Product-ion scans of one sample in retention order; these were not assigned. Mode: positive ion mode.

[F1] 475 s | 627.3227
333.1375 181; 335.1451 84; 351.1469 1000; 369.1580 976; 553.2433 211; 567.3041 101;
569.2900 79; 571.2598 116; 581.3083 238; 583.3223 546; 599.3203 81; 607.3006 158;
609.3066 829; 625.3503 263

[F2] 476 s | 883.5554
97.9145 30; 100.9661 30; 118.8752 27; 155.8259 30; 266.2849 29; 290.1103 28;
314.3053 31; 603.6218 27; 619.1907 27; 694.9590 27; 720.6734 28; 791.3412 28;
881.5362 65; 883.5605 1000

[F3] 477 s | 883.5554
638.0374 5; 657.5842 5; 793.7295 5; 837.4890 12; 838.4714 14; 847.4554 5;
863.5385 8; 864.4398 12; 865.4178 24; 866.4509 8; 881.5449 50; 883.5576 1000

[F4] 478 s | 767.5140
707.4546 60; 708.4585 28; 709.4670 8; 765.4937 20; 767.5116 1000

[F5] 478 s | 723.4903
663.4323 7; 665.4434 6; 721.4712 21; 723.4854 1000

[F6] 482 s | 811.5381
109.0642 6; 123.0799 7; 135.0802 5; 184.0725 11; 266.2835 15; 335.1825 44;
336.1864 11; 499.2601 8; 501.2411 6; 809.5246 17; 811.5380 1000

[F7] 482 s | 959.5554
611.3436 92; 612.3451 52; 629.3533 282; 630.3560 167; 631.3541 75; 647.3641 1000;
648.3667 628; 649.3655 279; 650.3672 41

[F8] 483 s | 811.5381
811.5376 1000

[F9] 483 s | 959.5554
611.3420 45; 629.3533 72; 647.3635 1000; 648.3660 431; 649.3646 139

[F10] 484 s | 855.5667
109.0650 6; 121.1018 5; 123.0804 7; 151.1115 6; 155.1061 6; 184.0734 9;
189.1277 5; 266.2841 14; 335.1849 10; 847.4477 5; 853.5483 19; 855.5641 1000

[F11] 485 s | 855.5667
855.5641 1000

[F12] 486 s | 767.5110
765.4917 6; 767.5120 1000

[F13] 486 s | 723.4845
505.3337 6; 563.3765 7; 621.4163 6; 723.4856 1000

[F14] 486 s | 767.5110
563.3768 6; 621.4186 6; 767.5121 1000

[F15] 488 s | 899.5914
123.0808 5; 133.0866 7; 184.0743 5; 242.2849 10; 899.5910 1000

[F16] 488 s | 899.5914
899.5900 1000

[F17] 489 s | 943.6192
943.6166 1000

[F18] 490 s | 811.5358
89.0594 5; 109.0648 6; 123.0804 8; 137.0968 6; 139.0756 5; 151.0754 5;
184.0741 10; 233.1534 6; 266.2854 12; 809.5261 13; 811.5381 1000

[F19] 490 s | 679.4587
389.2507 7; 447.2907 7; 505.3320 9; 545.3643 5; 563.3746 9; 621.4176 19;
679.4594 1000

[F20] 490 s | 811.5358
809.5242 18; 811.5381 1000

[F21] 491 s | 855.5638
89.0599 7; 109.0651 7; 123.0807 10; 133.0867 9; 135.0813 10; 149.0965 7;
153.0914 7; 184.0743 7; 193.1228 7; 227.1092 7; 266.2834 16; 340.3248 7;
853.5500 22; 855.5648 1000

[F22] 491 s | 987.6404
102.0346 7; 109.0650 12; 123.0804 13; 133.0863 21; 137.0966 8; 147.0806 7;
169.8756 7; 177.1125 10; 265.1812 10; 266.2839 11; 340.3220 12; 457.2504 10;
985.6047 15; 987.6434 1000

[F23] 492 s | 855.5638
853.5496 27; 855.5633 1000

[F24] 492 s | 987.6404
707.3568 5; 985.6292 14; 987.6428 1000

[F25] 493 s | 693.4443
59.0234 9; 71.1051 10; 79.9996 11; 154.9044 10; 226.1243 10; 421.7728 10;
425.3323 12; 591.8036 16; 621.4174 30; 622.4217 17; 691.2876 15; 691.3478 40;
691.4387 109; 693.4392 1000

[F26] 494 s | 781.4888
415.2274 34; 473.2697 40; 531.3116 33; 589.3527 37; 647.3936 38; 679.4562 29;
723.4857 855; 763.6262 40; 779.5135 74; 781.4913 1000

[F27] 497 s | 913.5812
64.0369 20; 123.0804 20; 141.8888 24; 163.0741 19; 201.0403 18; 249.9649 17;
321.9897 18; 371.2674 19; 518.0059 20; 707.3611 18; 800.0007 17; 909.7772 18;
911.5691 56; 913.5736 1000

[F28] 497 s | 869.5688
674.4114 30; 675.4174 19; 811.5378 368; 867.5671 60; 869.5729 1000

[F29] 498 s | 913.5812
721.4299 22; 851.5815 22; 855.5640 671; 911.5940 109; 913.5784 1000

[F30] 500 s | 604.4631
123.0805 7; 184.0735 5; 341.0951 9; 604.4659 1000

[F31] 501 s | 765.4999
89.0598 14; 133.0863 15; 135.0799 10; 184.0737 22; 266.2857 9; 313.9023 10;
350.3064 11; 384.8429 10; 416.0820 9; 437.7903 9; 536.7329 10; 697.6295 10;
763.4799 21; 765.4966 1000

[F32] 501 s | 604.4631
404.2767 87; 545.3730 42; 587.4408 48; 604.4670 1000

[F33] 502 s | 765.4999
763.4838 14; 765.4965 1000

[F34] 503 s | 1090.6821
681.4539 656; 682.4565 269; 748.4954 185; 766.5064 1000; 767.5095 467; 792.4854 201;
809.5116 269; 877.5406 491; 878.5425 282; 894.5649 545; 895.5677 327; 962.6273 878;
963.6301 610; 1073.6665 170

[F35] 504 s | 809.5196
104.0023 10; 109.1010 17; 119.0847 14; 123.0803 17; 127.8441 9; 133.0850 17;
133.1010 10; 135.0793 13; 149.0963 15; 184.0725 22; 195.1001 13; 206.0658 14;
807.5005 22; 809.5228 1000

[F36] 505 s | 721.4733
721.4697 1000

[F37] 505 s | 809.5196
735.4880 5; 807.5118 12; 809.5226 1000

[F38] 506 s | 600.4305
89.0599 52; 101.0594 1000; 117.0914 47; 210.9396 37; 239.7743 36; 543.3239 41;
598.3583 245

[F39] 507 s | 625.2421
195.0627 44; 281.0989 363; 367.1355 785; 453.1722 763; 539.2091 1000; 541.0094 47;
565.3376 35; 605.3560 34; 607.3338 31; 623.4282 291

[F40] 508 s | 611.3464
71.0973 16; 330.7840 16; 335.1697 18; 353.1809 56; 369.1589 52; 499.2216 27;
537.2732 23; 555.2781 33; 567.3525 18; 585.3696 26; 593.3336 29; 609.3148 258;
609.3972 402; 611.3419 1000

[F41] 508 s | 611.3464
335.1703 228; 353.1806 332; 441.1766 67; 511.2895 148; 529.3009 149; 549.3422 178;
555.2778 66; 565.3376 176; 567.3530 309; 583.3474 123; 585.3630 400; 593.3329 446;
609.4067 1000; 611.3384 383

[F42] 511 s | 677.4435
184.0734 16; 317.1739 5; 362.3134 8; 368.3175 5; 677.4451 1000

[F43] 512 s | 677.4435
675.4271 21; 677.4437 1000

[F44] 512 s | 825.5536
825.5538 1000

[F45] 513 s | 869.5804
109.0648 7; 123.0803 10; 133.0858 8; 156.1019 6; 184.0731 10; 867.5659 15;
869.5802 1000

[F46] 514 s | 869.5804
869.5804 1000

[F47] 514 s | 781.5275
123.0809 5; 184.0735 13; 779.5107 10; 781.5281 1000

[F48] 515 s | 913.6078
109.0648 5; 123.0802 7; 184.0729 9; 266.2850 6; 524.1174 6; 913.6065 1000

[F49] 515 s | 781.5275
781.5275 1000

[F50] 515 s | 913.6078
913.6069 1000

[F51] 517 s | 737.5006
737.5012 1000

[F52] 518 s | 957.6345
123.0804 9; 133.0862 6; 151.0749 6; 184.0729 8; 266.2850 6; 317.1733 7;
955.6136 11; 957.6330 1000

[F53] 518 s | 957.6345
955.6202 10; 957.6322 1000

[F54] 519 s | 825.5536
123.0805 7; 163.1119 5; 184.0737 9; 317.1726 6; 823.5388 14; 825.5540 1000

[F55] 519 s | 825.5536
621.4193 5; 823.5385 13; 825.5531 1000

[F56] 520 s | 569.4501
104.1069 40; 184.0736 117; 184.1702 124; 202.1804 42; 349.2849 261; 350.3044 291;
367.2952 167; 367.3328 115; 368.2788 51; 368.3150 226; 551.4409 240; 567.2897 1000;
567.5208 219; 569.4533 184

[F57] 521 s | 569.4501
349.3221 230; 367.3322 242; 429.2810 172; 481.2033 211; 509.2925 225; 511.2518 184;
523.2995 227; 531.3558 408; 549.2760 390; 550.4988 275; 551.4409 1000; 567.3373 541;
567.4264 263; 569.4531 487

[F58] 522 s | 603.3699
67.0479 9; 600.8779 9; 601.2189 10; 601.3148 90; 601.3845 113; 603.3656 1000

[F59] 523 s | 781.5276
779.5126 100; 781.5268 1000

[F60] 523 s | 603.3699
387.2370 5; 445.2805 6; 447.2924 131; 448.2951 9; 485.3081 8; 503.3237 5;
543.3495 143; 557.3464 7; 583.3217 9; 601.3892 61; 603.3656 1000

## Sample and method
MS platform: LTQ Orbitrap Elite
Run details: method: HCD 25 fragmentation; run type: blank
Dataset: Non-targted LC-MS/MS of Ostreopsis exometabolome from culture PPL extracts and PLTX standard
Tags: Ostreopsis, DOM, exometabolome
